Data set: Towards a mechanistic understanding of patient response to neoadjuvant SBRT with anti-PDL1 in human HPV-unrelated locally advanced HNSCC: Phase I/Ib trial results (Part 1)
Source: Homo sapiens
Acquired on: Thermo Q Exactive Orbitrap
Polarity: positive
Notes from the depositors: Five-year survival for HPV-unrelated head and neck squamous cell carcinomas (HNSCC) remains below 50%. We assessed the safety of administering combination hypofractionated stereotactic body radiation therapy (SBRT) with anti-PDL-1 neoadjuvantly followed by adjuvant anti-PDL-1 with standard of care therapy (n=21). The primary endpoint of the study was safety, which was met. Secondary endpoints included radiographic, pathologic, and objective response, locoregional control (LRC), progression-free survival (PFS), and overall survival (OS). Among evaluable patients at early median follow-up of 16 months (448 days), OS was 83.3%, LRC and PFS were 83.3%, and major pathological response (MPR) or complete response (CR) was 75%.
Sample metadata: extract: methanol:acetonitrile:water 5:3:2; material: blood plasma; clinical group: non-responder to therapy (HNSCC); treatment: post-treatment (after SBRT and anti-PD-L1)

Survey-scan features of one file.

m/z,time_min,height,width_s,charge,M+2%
127.050,1.74,8.8e4,11,-,-
144.175,1.74,7.4e4,1,-,-
158.096,1.74,7.0e4,1,-,-
167.107,1.74,6.5e4,4,-,-
167.999,1.74,6.0e4,7,-,-
317.056,1.75,3.1e5,7,-,-
373.167,1.75,2.4e5,2,-,-
416.285,1.75,2.0e5,1,-,-
363.162,1.75,1.8e5,1,-,-
95.044,1.75,1.7e5,4,-,-
219.123,1.75,1.5e5,17,-,-
288.150,1.75,1.5e5,2,-,-
69.046,1.75,1.5e5,27,-,-
135.102,1.75,1.0e5,4,-,-
266.139,1.75,9.5e4,2,-,-
175.071,1.75,8.5e4,8,-,-
128.107,1.75,8.3e4,4,-,-
236.090,1.75,7.8e4,7,-,-
537.149,1.75,7.7e4,57,-,-
111.541,1.75,7.0e4,7,-,-
465.127,1.75,6.8e4,16,-,-
117.066,1.75,5.0e4,7,-,-
155.070,1.75,4.9e4,64,-,-
146.045,1.75,4.7e4,3,-,-
377.183,1.76,3.0e5,1,-,-
355.159,1.76,2.6e5,1,-,-
429.163,1.76,2.5e5,1,-,-
268.104,1.76,2.3e5,20,-,-
130.159,1.76,2.1e5,3,-,-
385.206,1.76,1.9e5,1,-,-
415.254,1.76,1.5e5,2,-,-
80.050,1.76,1.2e5,11,-,-
190.071,1.76,1.2e5,18,-,-
153.127,1.76,1.0e5,2,-,-
155.154,1.76,7.5e4,1,-,-
560.114,1.76,2.8e5,2,-,-
457.176,1.76,2.4e5,1,-,-
193.122,1.76,2.2e5,2,-,-
280.154,1.76,1.3e5,1,-,-
887.421,1.76,7.9e4,1,-,-
82.066,1.76,7.3e4,3,-,-
82.639,1.76,5.2e4,2,-,-
135.117,1.76,4.9e4,5,-,-
490.285,1.77,2.7e5,2,-,-
460.238,1.77,2.6e5,1,-,-
520.333,1.77,1.9e5,2,-,-
217.107,1.77,1.8e5,2,-,-
120.045,1.77,1.7e5,2,-,-
190.090,1.77,9.5e4,5,-,-
190.050,1.77,8.0e4,2,-,-
715.905,1.77,7.5e4,1,-,-
171.076,1.77,6.9e4,4,-,-
173.080,1.77,4.8e4,2,-,-
663.958,1.77,3.5e5,2,-,-
263.102,1.77,3.4e5,2,-,-
236.178,1.77,3.1e5,2,-,-
197.128,1.77,2.9e5,2,-,-
304.056,1.78,3.4e5,2,-,-
737.620,1.78,3.1e5,1,-,-
423.171,1.78,3.0e5,2,-,-
737.507,1.78,2.9e5,1,3,-
340.259,1.78,2.6e5,2,-,-
241.203,1.78,2.3e5,1,-,-
721.283,1.78,1.9e5,2,-,-
260.185,1.78,1.5e5,2,-,-
304.212,1.79,2.3e5,2,-,-
447.169,1.79,1.9e5,2,-,-
126.126,1.79,1.8e5,2,-,-
802.697,1.79,1.4e5,2,-,-
369.154,1.80,2.9e5,3,-,-
719.505,1.80,1.2e5,1,-,-
121.029,1.80,3.3e5,2,-,-
204.087,1.80,2.7e5,2,-,-
455.161,1.80,2.2e5,2,-,-
186.076,1.80,1.5e5,3,-,-
657.234,1.81,3.0e5,1,-,-
409.179,1.81,1.5e5,2,-,-
381.986,1.81,1.1e5,7,-,-
185.165,1.82,1.6e5,3,-,-
211.144,1.82,2.2e5,2,-,-
199.069,1.82,1.8e5,4,-,-
246.089,1.82,1.6e5,3,-,-
591.317,1.82,1.4e5,2,-,-
143.107,1.82,1.3e5,3,-,-
204.105,1.82,1.1e5,2,-,-
213.142,1.83,3.6e5,3,-,-
184.057,1.83,2.9e5,3,-,-
144.081,1.83,1.5e5,2,-,-
155.107,1.83,1.4e5,3,-,-
136.076,1.83,1.3e5,1,-,-
203.066,1.83,1.2e5,4,-,-
245.138,1.83,8.8e4,2,-,-
195.993,1.83,8.3e4,6,-,-
170.060,1.84,3.2e5,2,-,-
592.109,1.84,2.3e5,2,-,-
463.130,1.84,2.1e5,10,-,-
302.020,1.84,1.9e5,7,-,-
117.058,1.84,1.9e5,2,-,-
515.190,1.84,1.9e5,1,-,-
227.154,1.84,1.9e5,2,-,-
109.102,1.84,1.8e5,5,-,-
418.171,1.84,1.6e5,2,-,-
389.111,1.84,1.6e5,8,-,-
346.067,1.84,1.5e5,2,-,-
143.034,1.84,1.5e5,6,-,-
304.175,1.84,1.4e5,7,-,-
115.039,1.84,1.3e5,6,-,-
257.074,1.84,1.3e5,3,-,-
90.527,1.84,1.2e5,5,-,-
102.536,1.84,1.2e5,4,-,-
165.031,1.84,1.2e5,9,-,-
154.990,1.84,1.0e5,5,-,-
638.099,1.84,8.6e4,4,-,-
330.227,1.84,7.5e4,4,-,-
332.243,1.84,3.1e5,2,-,-
628.194,1.84,2.7e5,10,-,-
271.165,1.84,2.0e5,3,-,-
135.080,1.84,1.9e5,3,-,-
111.044,1.84,1.8e5,3,-,-
355.069,1.84,1.8e5,6,-,-
219.138,1.84,1.4e5,2,-,-
88.040,1.84,1.4e5,5,-,-
219.123,1.84,1.3e5,7,-,-
317.138,1.84,1.2e5,2,-,-
151.035,1.84,1.1e5,4,-,-
127.050,1.84,1.0e5,4,-,-
287.232,1.84,7.8e4,2,-,-
554.176,1.85,3.3e5,10,1,-
385.148,1.85,2.0e5,3,-,-
251.185,1.85,1.6e5,3,-,-
215.128,1.85,1.4e5,8,-,-
329.030,1.85,1.3e5,6,-,-
81.071,1.85,1.3e5,3,-,-
107.050,1.85,9.7e4,2,-,-
86.061,1.85,9.3e4,7,-,-
125.071,1.85,9.1e4,5,-,-
179.091,1.85,8.0e4,4,-,-
175.071,1.85,7.6e4,5,-,-
657.226,1.85,7.1e4,6,-,-
72.082,1.85,1.8e5,6,-,-
116.107,1.85,1.4e5,5,-,-
80.050,1.85,1.3e5,9,-,-
206.081,1.85,9.7e4,2,-,-
160.080,1.85,7.0e4,2,-,-
156.991,1.85,6.9e4,5,-,-
139.018,1.86,3.5e5,6,-,-
312.216,1.86,2.7e5,3,-,-
191.106,1.86,2.2e5,3,-,-
123.041,1.86,2.0e5,6,-,-
464.191,1.86,1.9e5,2,-,-
127.112,1.86,1.4e5,6,-,-
391.162,1.86,1.4e5,2,-,-
97.992,1.86,1.3e5,5,-,-
402.176,1.86,1.2e5,3,-,-
143.082,1.86,1.2e5,5,-,-
90.092,1.86,1.2e5,7,-,-
135.117,1.86,1.1e5,5,-,-
186.539,1.86,1.1e5,5,-,-
272.164,1.86,1.1e5,2,-,-
227.128,1.86,8.4e4,3,-,-
124.076,1.86,7.1e4,4,-,-
111.092,1.86,6.4e4,5,-,-
152.071,1.86,2.8e5,3,-,-
789.138,1.86,2.7e5,2,1,-
184.547,1.86,2.7e5,2,-,-
468.173,1.86,1.8e5,2,-,-
247.034,1.86,1.5e5,2,-,-
302.232,1.86,1.5e5,3,-,-
422.038,1.86,1.5e5,2,-,-
342.014,1.86,1.4e5,8,-,-
186.222,1.86,1.2e5,2,-,-
407.196,1.86,1.2e5,1,-,-
264.180,1.86,1.0e5,5,-,-
180.044,1.86,9.6e4,3,-,-
122.060,1.86,8.9e4,4,-,-
229.143,1.86,8.7e4,2,-,-
198.149,1.86,8.5e4,2,-,-
461.148,1.86,8.4e4,2,-,-
631.192,1.86,8.2e4,2,-,-
402.284,1.86,7.7e4,2,-,-
125.096,1.86,7.0e4,5,-,-
233.165,1.86,6.5e4,2,-,-
767.157,1.87,3.0e5,2,1,-
216.016,1.87,1.6e5,3,-,-
154.050,1.87,1.0e5,3,-,-
72.045,1.87,7.2e4,7,-,-
174.149,1.87,6.2e4,6,-,-
82.639,1.88,1.6e5,4,-,-
379.902,1.88,1.2e5,3,-,-
232.011,1.88,9.6e4,2,-,-
537.149,1.88,8.0e4,7,-,-
346.119,1.88,6.9e4,3,-,-
190.071,1.88,2.4e5,6,-,-
176.071,1.88,2.2e5,2,-,-
378.041,1.88,2.1e5,9,-,-
223.988,1.88,1.9e5,9,-,-
81.046,1.88,1.7e5,10,-,-
344.014,1.88,1.7e5,7,-,-
175.075,1.88,1.6e5,2,-,-
69.046,1.88,1.6e5,7,-,-
568.340,1.88,1.6e5,5,1,-
164.067,1.88,1.5e5,5,-,-
629.195,1.88,1.4e5,9,-,-
168.065,1.88,1.3e5,4,-,-
128.107,1.88,1.3e5,5,-,-
131.534,1.88,1.2e5,5,-,-
139.058,1.88,1.2e5,2,-,-
147.080,1.88,1.1e5,2,-,-
630.192,1.88,1.1e5,7,-,-
207.159,1.88,9.9e4,3,-,-
315.133,1.88,9.3e4,3,-,-
112.018,1.88,9.3e4,5,-,-
119.090,1.88,9.1e4,6,-,-
149.045,1.88,9.0e4,5,-,-
111.520,1.88,8.9e4,5,-,-
171.076,1.88,8.5e4,9,-,-
82.066,1.88,8.4e4,10,-,-
130.159,1.88,8.3e4,5,-,-
116.053,1.88,7.9e4,6,-,-
236.201,1.88,7.8e4,1,-,-
187.134,1.88,7.8e4,8,-,-
123.081,1.88,7.7e4,8,-,-
167.999,1.88,7.7e4,4,-,-
142.123,1.88,7.5e4,3,-,-
183.102,1.88,6.9e4,5,-,-
173.078,1.88,6.3e4,4,-,-
120.085,1.88,5.3e4,3,-,-
102.067,1.89,2.7e5,13,-,-
75.101,1.89,2.1e5,9,-,-
582.207,1.89,2.1e5,6,1,37
113.071,1.89,1.9e5,8,-,-
111.021,1.89,1.8e5,6,-,-
445.120,1.89,1.4e5,10,-,-
656.225,1.89,1.4e5,5,-,-
358.259,1.89,1.3e5,3,-,-
199.169,1.89,1.2e5,5,-,-
508.188,1.89,1.2e5,4,-,-
107.071,1.89,1.1e5,4,-,-
338.232,1.89,1.1e5,2,-,-
380.256,1.89,1.1e5,6,-,-
167.107,1.89,1.1e5,6,-,-
428.300,1.89,1.0e5,2,-,-
332.206,1.89,9.5e4,5,-,-
89.060,1.89,9.1e4,5,-,-
175.112,1.89,8.7e4,4,-,-
240.180,1.89,8.4e4,5,-,-
223.169,1.89,7.3e4,4,-,-
278.015,1.89,6.8e4,6,-,-
274.183,1.89,6.1e4,2,-,-
287.149,1.89,5.2e4,5,-,-
369.025,1.89,5.0e4,1,-,-
400.060,1.89,4.9e4,2,-,-
151.061,1.89,4.8e4,7,-,-
144.138,1.89,3.6e4,3,-,-
161.096,1.89,2.2e5,4,-,-
556.173,1.89,1.2e5,9,-,-
373.098,1.89,1.1e5,9,-,-
185.115,1.89,7.3e4,2,-,-
264.090,1.89,6.1e4,4,-,-
212.201,1.89,5.4e4,5,-,-
207.174,1.89,4.8e4,3,-,-
416.072,1.90,1.6e5,2,-,-
230.175,1.90,6.9e4,3,-,-
198.058,1.90,5.3e4,6,-,-
241.180,1.90,5.0e4,6,-,-
158.154,1.90,4.8e4,6,-,-
386.181,1.90,1.9e5,2,-,-
504.308,1.90,9.4e4,5,-,-
212.164,1.90,9.4e4,4,-,-
111.081,1.90,7.0e4,7,-,-
430.316,1.91,1.7e5,2,-,-
105.043,1.91,1.3e5,9,-,-
149.060,1.91,8.8e4,3,-,-
257.222,1.91,7.2e4,3,-,-
211.169,1.91,6.2e4,6,-,-
118.032,1.91,4.6e4,6,-,-
328.248,1.91,2.5e5,3,-,-
155.047,1.91,1.5e5,3,-,-
154.123,1.91,5.1e4,7,-,-
127.076,1.91,4.8e4,5,-,-
174.128,1.91,4.2e4,5,-,-
364.220,1.91,3.7e4,2,-,-
146.980,1.92,1.2e5,9,-,-
83.081,1.92,1.1e5,2,-,-
360.274,1.92,7.7e4,3,-,-
341.251,1.92,6.0e4,4,-,-
356.069,1.92,5.1e4,5,-,-
87.092,1.92,3.9e4,4,-,-
542.324,1.93,3.4e5,4,-,-
729.590,1.93,3.4e5,6,1,17
238.091,1.93,2.2e5,3,2,-
98.985,1.93,2.2e5,6,-,-
179.143,1.93,2.1e5,3,-,-
363.216,1.93,1.9e5,3,-,-
510.355,1.93,1.9e5,7,1,-
140.011,1.93,1.7e5,4,-,-
482.360,1.93,1.6e5,7,-,-
340.248,1.93,1.5e5,3,-,-
194.066,1.93,1.4e5,2,-,-
781.555,1.93,1.3e5,7,-,-
468.308,1.93,1.2e5,3,-,-
384.274,1.93,1.1e5,4,-,-
382.271,1.93,1.1e5,6,-,-
207.102,1.93,9.7e4,2,-,-
342.278,1.93,9.7e4,6,-,-
137.096,1.93,9.0e4,6,-,-
191.143,1.93,8.5e4,1,-,-
129.128,1.93,8.1e4,3,-,-
508.376,1.93,7.9e4,8,-,-
98.080,1.93,7.8e4,9,-,-
134.060,1.93,7.7e4,3,-,-
171.138,1.93,7.4e4,7,-,-
454.316,1.93,7.4e4,2,-,-
799.668,1.93,7.2e4,4,-,-
211.133,1.93,6.8e4,6,-,-
269.211,1.93,6.7e4,8,-,-
248.128,1.93,6.6e4,2,-,-
153.127,1.93,6.5e4,5,-,-
481.348,1.93,5.9e4,3,-,-
300.199,1.93,5.9e4,2,-,-
431.320,1.93,5.7e4,2,-,-
465.128,1.93,5.6e4,4,-,-
423.171,1.93,5.6e4,4,-,-
229.143,1.93,5.4e4,3,-,-
194.526,1.93,5.1e4,4,-,-
329.252,1.93,4.9e4,3,-,-
181.122,1.93,4.3e4,7,-,-
158.081,1.93,4.1e4,6,-,-
322.077,1.93,3.9e4,2,-,-
454.292,1.93,3.8e4,3,-,-
244.191,1.94,3.5e5,3,-,-
171.149,1.94,3.0e5,4,-,-
689.559,1.94,2.6e5,7,-,-
343.787,1.94,2.4e5,7,-,-
811.667,1.94,2.2e5,6,-,-
377.157,1.94,1.9e5,2,-,-
81.034,1.94,1.8e5,3,-,-
759.635,1.94,1.6e5,4,-,-
763.595,1.94,1.4e5,8,-,-
200.164,1.94,1.2e5,2,-,-
786.654,1.94,1.2e5,6,1,-
422.059,1.94,1.2e5,2,-,-
226.216,1.94,1.2e5,5,-,-
776.607,1.94,1.2e5,7,-,-
814.687,1.94,1.1e5,5,-,-
796.583,1.94,9.4e4,9,-,-
725.557,1.94,9.2e4,4,-,-
480.308,1.94,9.0e4,4,-,-
790.559,1.94,7.7e4,7,-,-
185.077,1.94,7.4e4,5,-,-
216.196,1.94,7.3e4,3,-,-
457.335,1.94,7.0e4,3,-,-
804.550,1.94,6.9e4,10,-,-
770.566,1.94,6.8e4,6,-,-
301.143,1.94,6.5e4,3,-,-
89.069,1.94,6.5e4,5,-,-
575.255,1.94,6.2e4,3,-,-
330.264,1.94,5.6e4,3,-,-
467.320,1.94,5.1e4,3,-,-
230.103,1.94,4.8e4,3,-,-
790.620,1.94,4.7e4,4,-,-
269.201,1.94,4.6e4,3,-,-
298.082,1.94,4.1e4,6,-,-
255.159,1.94,3.7e4,4,-,-
83.045,1.94,3.5e4,3,-,-
194.118,1.94,3.3e4,2,-,-
87.045,1.94,3.3e4,3,-,-
82.639,1.94,1.9e5,2,-,-
83.486,1.94,1.8e5,3,-,-
478.332,1.94,4.3e4,2,-,-
538.387,1.94,3.3e4,3,-,-
836.608,1.95,4.2e4,6,-,-
456.332,1.95,2.7e5,3,-,-
466.316,1.95,1.7e5,3,-,-
83.082,1.95,1.4e5,8,-,-
95.061,1.95,9.5e4,9,-,-
85.068,1.95,9.4e4,2,-,-
85.062,1.95,5.5e4,6,-,-
225.185,1.95,4.0e4,3,-,-
174.012,1.95,3.8e4,6,-,-
172.153,1.95,3.6e4,2,-,-
366.264,1.96,1.3e5,3,-,-
251.128,1.96,8.2e4,3,-,-
315.264,1.96,8.0e4,3,-,-
227.184,1.96,6.6e4,3,-,-
768.552,1.96,4.9e4,4,1,-
240.078,1.96,4.4e4,2,-,-
223.144,1.96,4.1e4,2,-,-
508.340,1.96,4.1e4,3,-,-
87.081,1.96,4.0e4,5,-,-
646.416,1.96,3.9e4,2,-,-
235.133,1.96,3.3e4,3,-,-
162.076,1.96,3.2e4,2,-,-
132.056,1.96,3.1e4,3,-,-
483.364,1.96,3.0e4,2,-,-
168.077,1.96,2.9e4,2,-,-
195.993,1.96,2.7e4,3,-,-
756.553,1.96,3.6e5,4,1,-
223.096,1.96,2.5e5,2,-,-
480.345,1.96,2.1e5,7,-,-
